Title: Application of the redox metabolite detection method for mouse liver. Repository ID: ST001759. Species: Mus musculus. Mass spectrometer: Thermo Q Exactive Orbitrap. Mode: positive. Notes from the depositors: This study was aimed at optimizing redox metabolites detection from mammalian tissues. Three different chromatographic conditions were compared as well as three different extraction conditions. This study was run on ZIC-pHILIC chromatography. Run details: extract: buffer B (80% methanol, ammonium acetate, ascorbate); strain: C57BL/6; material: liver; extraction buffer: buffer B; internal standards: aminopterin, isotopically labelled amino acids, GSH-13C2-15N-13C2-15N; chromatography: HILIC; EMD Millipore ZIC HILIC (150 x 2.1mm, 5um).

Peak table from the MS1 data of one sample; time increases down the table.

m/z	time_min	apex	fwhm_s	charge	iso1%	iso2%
241.154	2.44	6.1e4	12	-	-	-
172.097	2.44	5.9e4	12	-	-	-
205.041	2.47	1.8e5	14	-	-	-
244.081	2.47	1.7e5	6	-	-	-
211.180	2.47	1.6e5	62	-	-	-
203.055	2.47	1.2e5	6	-	-	-
796.524	2.47	8.5e4	32	-	-	-
349.237	2.47	6.4e4	10	-	-	-
177.047	2.49	1.3e5	15	-	-	-
386.136	2.49	8.8e4	14	-	-	-
369.351	2.49	7.2e4	32	-	-	-
185.092	2.49	6.3e4	11	-	-	-
72.081	2.49	4.5e4	23	-	-	-
211.070	2.52	7.0e4	12	-	-	-
197.054	2.54	6.4e4	14	-	-	-
226.099	2.57	1.5e5	14	-	-	-
128.107	2.57	8.6e4	48	-	-	-
254.058	2.57	7.1e4	26	-	-	-
489.359	2.57	4.6e4	14	-	-	-
222.109	2.59	1.6e5	18	-	-	-
219.095	2.59	6.3e4	15	-	-	-
177.112	2.59	6.1e4	15	-	-	-
226.071	2.59	6.1e4	12	-	-	-
684.202	2.59	4.3e4	14	-	-	-
163.087	2.62	9.4e4	12	-	-	-
212.149	2.62	8.2e4	14	-	-	-
256.263	2.62	5.3e4	214	-	-	-
786.658	2.62	4.2e4	12	-	-	-
208.191	2.62	4.1e4	30	-	-	-
107.070	2.62	3.6e4	41	-	-	-
123.117	2.64	4.4e4	14	-	-	-
354.285	2.64	3.6e4	20	-	-	-
252.078	2.67	1.9e5	18	-	-	-
260.076	2.67	1.1e5	17	-	-	-
141.066	2.67	1.0e5	14	-	-	-
431.384	2.67	1.0e5	241	-	-	-
141.139	2.67	6.0e4	42	-	-	-
227.175	2.67	5.8e4	15	-	-	-
304.175	2.67	5.0e4	145	-	-	-
221.199	2.67	4.1e4	9	-	-	-
872.768	2.67	3.9e4	12	-	-	-
199.071	2.69	1.8e5	14	-	-	-
244.091	2.69	7.1e4	18	-	-	-
181.026	2.69	6.0e4	6	-	-	-
538.163	2.69	5.8e4	211	-	-	-
254.075	2.69	5.6e4	15	-	-	-
221.036	2.69	5.5e4	18	-	-	-
86.060	2.69	5.0e4	212	-	-	-
193.002	2.69	4.7e4	39	-	-	-
614.483	2.69	4.7e4	14	-	-	-
182.190	2.69	4.5e4	50	-	-	-
611.184	2.69	3.9e4	17	-	-	-
255.065	2.72	1.3e5	17	-	-	-
573.492	2.72	1.3e5	196	-	-	-
252.108	2.72	7.5e4	15	-	-	-
808.738	2.72	7.0e4	142	-	-	-
193.042	2.72	5.8e4	14	-	-	-
207.050	2.72	5.7e4	12	-	-	-
768.706	2.72	5.1e4	121	-	-	-
798.539	2.72	4.9e4	33	-	-	-
477.398	2.72	4.7e4	15	-	-	-
246.097	2.72	4.5e4	9	-	-	-
758.220	2.72	4.2e4	18	-	-	-
138.091	2.72	4.2e4	26	-	-	-
229.235	2.72	4.0e4	116	-	-	-
126.055	2.72	3.9e4	17	-	-	-
354.124	2.72	3.6e4	6	-	-	-
797.740	2.72	3.6e4	11	-	-	-
265.180	2.72	3.5e4	20	-	-	-
229.032	2.74	1.4e5	14	-	-	-
228.087	2.74	5.4e4	12	-	-	-
738.505	2.74	4.3e4	14	-	-	-
207.018	2.74	3.7e4	11	-	-	-
172.097	2.74	3.5e4	14	-	-	-
167.107	2.77	4.6e4	45	-	-	-
378.358	2.77	3.5e4	21	-	-	-
220.182	2.77	3.4e4	26	-	-	-
269.095	2.79	6.6e4	18	-	-	-
256.073	2.79	6.5e4	35	-	-	-
295.165	2.79	4.1e4	20	-	-	-
141.091	2.79	3.4e4	35	-	-	-
215.103	2.79	3.4e4	12	-	-	-
232.169	2.79	3.2e4	14	-	-	-
355.117	2.82	6.2e4	104	-	-	-
133.086	2.82	4.0e4	15	-	-	-
174.112	2.82	3.6e4	14	-	-	-
708.488	2.82	3.3e4	17	-	-	-
402.131	2.85	8.0e4	35	-	-	-
834.753	2.85	5.8e4	148	-	-	-
173.119	2.85	4.0e4	8	-	-	-
196.154	2.87	8.8e4	12	-	-	-
132.102	2.87	4.4e4	32	-	-	-
326.378	2.87	4.0e4	30	-	-	-
229.154	2.87	3.9e4	15	-	-	-
170.045	2.90	4.9e4	14	-	-	-
171.076	2.90	4.6e4	6	-	-	-
821.742	2.90	4.4e4	11	-	-	-
155.118	2.90	4.3e4	18	-	-	-
206.139	2.90	4.2e4	12	-	-	-
270.315	2.90	3.3e4	18	-	-	-
74.080	2.90	3.0e4	14	-	-	-
280.105	2.92	3.5e4	20	-	-	-
99.055	2.92	3.0e4	11	-	-	-
422.097	2.95	6.8e4	21	-	-	-
432.123	2.97	1.5e5	26	-	-	-
354.124	2.97	4.6e4	14	-	-	-
169.134	2.97	3.4e4	8	-	-	-
280.162	2.97	2.7e4	8	-	-	-
169.097	3.00	8.0e4	14	-	-	-
570.457	3.00	5.5e4	193	-	-	-
298.097	3.00	5.1e4	11	-	-	-
334.338	3.00	3.4e4	12	-	-	-
774.598	3.00	2.9e4	8	-	-	-
316.212	3.02	1.7e5	21	-	-	-
159.029	3.02	6.5e4	12	-	-	-
190.050	3.02	5.0e4	199	-	-	-
489.360	3.02	4.6e4	160	-	-	-
253.180	3.02	3.1e4	14	-	-	-
191.066	3.05	1.4e5	14	-	-	-
144.927	3.05	6.9e4	57	-	-	-
155.107	3.05	5.7e4	209	-	-	-
195.088	3.05	4.3e4	12	-	-	-
291.253	3.05	4.0e4	26	-	-	-
174.992	3.05	3.9e4	8	-	-	-
240.106	3.05	3.7e4	12	-	-	-
309.227	3.05	3.4e4	12	-	-	-
933.865	3.05	3.2e4	21	-	-	-
654.566	3.07	4.5e4	15	-	-	-
322.259	3.07	3.6e4	21	-	-	-
809.741	3.07	3.3e4	11	-	-	-
159.040	3.10	9.3e4	15	-	-	-
621.439	3.10	4.1e4	35	-	-	-
250.051	3.10	3.7e4	33	-	-	-
797.740	3.10	3.6e4	17	-	-	-
153.091	3.10	3.5e4	12	-	-	-
600.520	3.12	1.1e5	200	-	-	-
304.212	3.12	8.3e4	21	-	-	-
72.081	3.12	4.3e4	39	-	-	-
253.191	3.15	1.1e5	18	-	-	-
875.788	3.15	6.8e4	125	-	-	-
170.118	3.15	6.4e4	21	-	-	-
493.408	3.15	5.8e4	184	-	-	-
137.071	3.15	5.5e4	12	-	-	-
149.014	3.15	5.1e4	121	-	-	-
188.129	3.15	4.4e4	14	-	-	-
258.170	3.15	3.6e4	15	-	-	-
123.049	3.17	1.3e5	8	-	-	-
123.019	3.17	1.1e5	14	-	-	-
123.063	3.17	9.3e4	11	-	-	-
144.138	3.17	7.4e4	313	-	-	-
203.139	3.17	5.6e4	21	-	-	-
284.331	3.17	4.7e4	235	-	-	-
157.061	3.17	4.1e4	9	-	-	-
237.169	3.17	4.0e4	179	-	-	-
207.018	3.17	3.7e4	15	-	-	-
556.441	3.17	3.5e4	24	-	-	-
510.312	3.17	3.5e4	30	-	-	-
638.571	3.17	3.2e4	15	-	-	-
123.061	3.20	1.8e5	12	-	-	-
79.042	3.20	8.7e4	12	-	-	-
80.049	3.20	6.6e4	18	-	-	-
236.060	3.20	6.1e4	101	-	-	-
123.064	3.20	4.9e4	12	-	-	-
438.092	3.22	1.3e5	20	-	-	-
305.303	3.22	5.1e4	71	-	-	-
177.055	3.22	4.6e4	9	-	-	-
173.119	3.22	4.6e4	21	-	-	-
275.258	3.22	3.8e4	11	-	-	-
448.349	3.22	2.9e4	8	-	-	-
154.050	3.25	1.8e5	14	-	-	-
148.043	3.25	1.4e5	15	-	-	-
123.092	3.25	1.0e5	8	-	-	-
90.055	3.25	9.4e4	17	-	-	-
136.039	3.25	7.0e4	14	-	-	-
364.136	3.25	5.2e4	182	-	-	-
150.027	3.25	4.8e4	109	-	-	-
103.956	3.25	4.0e4	173	-	-	-
220.182	3.25	3.7e4	24	-	-	-
177.066	3.25	3.6e4	9	-	-	-
109.101	3.25	3.6e4	12	-	-	-
402.131	3.25	3.5e4	15	-	-	-
291.119	3.25	2.7e4	12	-	-	-
130.086	3.27	1.3e5	20	-	-	-
120.066	3.27	1.3e5	12	-	-	-
170.093	3.27	9.7e4	15	-	-	-
226.144	3.27	9.2e4	20	-	-	-
146.081	3.27	7.8e4	17	-	-	-
364.342	3.27	6.3e4	95	-	-	-
810.752	3.27	5.9e4	151	-	-	-
601.523	3.27	5.4e4	109	-	-	-
141.102	3.27	5.3e4	15	-	-	-
270.315	3.27	5.1e4	18	-	-	-
201.087	3.27	4.9e4	27	-	-	-
154.098	3.27	4.7e4	14	-	-	-
174.076	3.27	4.3e4	17	-	-	-
87.400	3.27	3.9e4	14	-	-	-
222.068	3.27	3.9e4	14	-	-	-
139.112	3.27	3.9e4	30	-	-	-
463.147	3.27	3.9e4	48	-	-	-
326.378	3.27	3.8e4	35	-	-	-
492.405	3.30	1.5e5	367	-	-	-
628.551	3.30	7.5e4	179	1	51	-
102.055	3.30	5.5e4	21	-	-	-
233.150	3.30	4.9e4	53	-	-	-
654.566	3.30	4.7e4	54	-	-	-
809.741	3.30	4.7e4	69	-	-	-
250.188	3.30	4.1e4	47	-	-	-
124.039	3.30	3.4e4	15	-	-	-
193.002	3.30	3.4e4	23	-	-	-
496.421	3.30	3.2e4	12	-	-	-
234.097	3.32	1.2e5	21	-	-	-
161.092	3.32	6.3e4	20	-	-	-
250.080	3.32	4.6e4	9	-	-	-
244.154	3.32	4.3e4	18	-	-	-
315.071	3.32	3.9e4	9	-	-	-
322.258	3.32	3.3e4	27	-	-	-
168.138	3.32	3.1e4	12	-	-	-
229.155	3.32	3.0e4	27	-	-	-
141.066	3.35	6.8e4	20	-	-	-
236.998	3.35	6.3e4	17	-	-	-
188.092	3.35	4.9e4	15	-	-	-
577.413	3.35	4.4e4	185	-	-	-
252.123	3.35	4.2e4	21	-	-	-
611.184	3.35	4.2e4	21	-	-	-
101.060	3.35	4.0e4	30	-	-	-
290.160	3.35	3.3e4	15	-	-	-
178.036	3.35	3.1e4	18	-	-	-
785.652	3.35	2.6e4	12	-	-	-
250.086	3.37	9.9e4	182	-	-	-
427.117	3.37	8.7e4	23	-	-	-
165.013	3.37	5.4e4	14	-	-	-
251.090	3.40	1.1e5	17	-	-	-
144.066	3.40	8.7e4	26	-	-	-
253.118	3.40	3.7e4	21	-	-	-
332.999	3.40	3.6e4	12	-	-	-
180.087	3.40	3.2e4	14	-	-	-
269.095	3.42	7.1e4	18	-	-	-
233.092	3.42	3.7e4	12	-	-	-
99.055	3.42	3.1e4	9	-	-	-
863.787	3.45	3.4e4	11	-	-	-
797.741	3.47	4.0e4	81	-	-	-
275.258	3.47	3.7e4	149	-	-	-
193.159	3.47	3.0e4	11	-	-	-
116.071	3.50	3.5e4	68	-	-	-
153.091	3.50	3.3e4	32	-	-	-
848.769	3.52	1.1e5	157	-	-	-
290.196	3.52	5.2e4	20	-	-	-
203.066	3.52	4.6e4	14	-	-	-
140.082	3.52	4.3e4	11	-	-	-
422.384	3.52	3.3e4	36	-	-	-
177.055	3.52	3.0e4	6	-	-	-
319.284	3.52	2.9e4	12	-	-	-
353.160	3.55	9.5e4	12	-	-	-
271.074	3.55	7.1e4	20	-	-	-
158.190	3.55	3.0e4	14	-	-	-
300.091	3.57	1.8e5	17	-	-	-
188.067	3.57	1.2e5	15	-	-	-
326.125	3.57	9.6e4	11	-	-	-
272.060	3.57	8.2e4	15	-	-	-
533.387	3.57	6.0e4	93	-	-	-
299.095	3.57	5.3e4	12	-	-	-
248.124	3.57	5.2e4	12	-	-	-
232.170	3.57	3.8e4	47	-	-	-
835.757	3.57	3.4e4	26	-	-	-
410.186	3.57	3.1e4	26	-	-	-
231.072	3.60	1.8e5	15	-	-	-
156.040	3.60	7.4e4	15	-	-	-
820.738	3.60	7.3e4	127	-	-	-
864.800	3.60	6.4e4	128	-	-	-
171.186	3.60	6.3e4	51	-	-	-
277.015	3.60	5.4e4	9	-	-	-
837.772	3.60	4.6e4	164	-	-	-
907.849	3.60	4.1e4	88	-	-	-
186.149	3.60	3.4e4	38	-	-	-
926.814	3.60	2.9e4	32	-	-	-
685.203	3.60	2.9e4	15	-	-	-
178.123	3.62	1.3e5	99	-	-	-
343.130	3.62	7.6e4	12	-	-	-
852.798	3.62	6.6e4	127	-	-	-
208.082	3.62	6.3e4	14	-	-	-
520.436	3.62	5.4e4	184	-	-	-
929.835	3.62	4.8e4	101	-	-	-
846.752	3.62	4.2e4	107	-	-	-
362.211	3.62	4.2e4	119	-	-	-
758.220	3.62	3.9e4	33	-	-	-
125.096	3.62	3.3e4	56	-	-	-
138.055	3.62	2.6e4	15	-	-	-
900.801	3.65	9.3e4	134	1	64	-
823.757	3.65	6.2e4	128	-	-	-
246.961	3.65	5.4e4	12	-	-	-
231.134	3.65	4.6e4	20	-	-	-
621.439	3.65	4.1e4	152	-	-	-
930.848	3.67	1.8e5	157	-	-	-
188.055	3.67	1.3e5	14	-	-	-
878.814	3.67	1.3e5	152	1	53	-
850.784	3.67	1.3e5	142	1	71	-
874.785	3.67	9.5e4	160	-	-	-
546.464	3.67	7.2e4	208	-	-	-
862.784	3.67	6.2e4	124	-	-	-
432.238	3.67	5.0e4	78	-	-	-
354.124	3.67	4.3e4	140	-	-	-
792.706	3.67	4.2e4	92	-	-	-
169.134	3.67	3.7e4	41	-	-	-
333.300	3.67	3.4e4	53	-	-	-
898.783	3.67	3.2e4	17	-	-	-
149.071	3.70	8.5e4	18	-	-	-
796.737	3.70	7.3e4	119	-	-	-
928.832	3.70	7.0e4	128	-	-	-
252.969	3.70	6.6e4	17	-	-	-
933.865	3.70	5.3e4	62	-	-	-
233.174	3.70	3.7e4	51	-	-	-
638.571	3.70	3.0e4	20	-	-	-
710.628	3.70	2.9e4	59	-	-	-
665.466	3.70	2.7e4	6	-	-	-
656.582	3.72	8.3e4	163	1	48	-
222.097	3.72	6.2e4	23	-	-	-
169.061	3.72	6.2e4	24	-	-	-
838.782	3.72	5.4e4	142	1	52	-
730.166	3.72	5.3e4	32	-	-	-
795.725	3.72	4.3e4	145	-	-	-
211.169	3.72	4.2e4	30	-	-	-
766.690	3.72	4.1e4	106	-	-	-
128.071	3.72	3.8e4	36	-	-	-
143.107	3.72	3.3e4	23	-	-	-
905.835	3.75	1.2e5	152	-	-	-
790.537	3.75	4.0e4	18	-	-	-
226.098	3.75	2.9e4	14	-	-	-
142.086	3.77	9.3e4	20	-	-	-
449.294	3.77	5.1e4	145	-	-	-
72.081	3.77	4.2e4	134	-	-	-
126.055	3.77	4.1e4	173	-	-	-
277.237	3.77	3.0e4	20	-	-	-
377.145	3.80	1.2e5	21	-	-	-
297.144	3.80	1.2e5	24	-	-	-
684.612	3.80	7.9e4	139	-	-	-
232.149	3.80	6.9e4	20	-	-	-
712.644	3.80	5.7e4	136	-	-	-
95.060	3.80	5.3e4	15	-	-	-
863.787	3.80	4.5e4	57	-	-	-
354.285	3.80	4.4e4	140	-	-	-
825.772	3.80	4.3e4	95	-	-	-
682.597	3.80	4.3e4	127	-	-	-
127.087	3.80	4.3e4	29	-	-	-
626.535	3.80	3.9e4	20	-	-	-
890.815	3.80	3.8e4	77	-	-	-
99.055	3.80	3.3e4	23	-	-	-
332.207	3.80	3.3e4	15	-	-	-
337.143	3.80	3.2e4	92	-	-	-
439.382	3.80	3.1e4	17	-	-	-
225.196	3.80	3.0e4	38	-	-	-
278.269	3.80	2.4e4	15	-	-	-
860.768	3.80	2.3e4	9	-	-	-
903.820	3.82	1.6e5	139	-	-	-
877.804	3.82	1.3e5	148	-	-	-
822.754	3.82	1.2e5	137	-	-	-
374.063	3.82	8.4e4	48	-	-	-
932.860	3.82	7.6e4	140	-	-	-
150.076	3.82	4.5e4	27	-	-	-
232.167	3.82	4.1e4	15	-	-	-
865.803	3.82	3.9e4	122	-	-	-
821.741	3.82	3.8e4	84	-	-	-
336.105	3.82	3.7e4	20	-	-	-
74.060	3.82	3.6e4	27	-	-	-
473.103	3.82	2.7e4	24	-	-	-
240.102	3.85	9.3e4	18	-	-	-
518.432	3.85	7.9e4	146	-	-	-
488.301	3.85	6.3e4	176	-	-	-
477.398	3.85	4.7e4	95	-	-	-
270.315	3.85	4.1e4	118	-	-	-
193.002	3.85	4.1e4	21	-	-	-
740.675	3.85	4.0e4	116	-	-	-
444.308	3.85	3.4e4	51	-	-	-
145.986	3.85	3.4e4	36	-	-	-
107.070	3.85	3.3e4	48	-	-	-
269.161	3.85	2.9e4	9	-	-	-
168.138	3.85	2.8e4	12	-	-	-
425.364	3.85	2.6e4	17	-	-	-
118.123	3.88	7.2e4	21	-	-	-
232.145	3.88	6.7e4	18	-	-	-
309.227	3.88	4.9e4	163	-	-	-
308.279	3.88	4.8e4	178	-	-	-
782.721	3.88	4.1e4	65	-	-	-
85.028	3.88	3.8e4	18	-	-	-
322.258	3.88	3.4e4	65	-	-	-
173.081	3.88	3.3e4	14	-	-	-
490.401	3.88	3.2e4	14	-	-	-
144.102	3.88	2.7e4	9	-	-	-
198.113	3.88	2.7e4	35	-	-	-
221.003	3.90	5.1e4	15	-	-	-
872.768	3.90	3.4e4	15	-	-	-
811.756	3.90	3.3e4	71	-	-	-
180.160	3.90	2.5e4	15	-	-	-
124.039	3.93	3.2e4	57	-	-	-
185.117	3.93	2.6e4	18	-	-	-
327.252	3.95	7.2e4	178	-	-	-
156.948	3.95	5.8e4	24	-	-	-
426.210	3.95	2.6e4	14	-	-	-
167.154	3.95	2.5e4	11	-	-	-
172.097	3.98	1.9e5	26	-	-	-
219.134	3.98	5.9e4	50	-	-	-
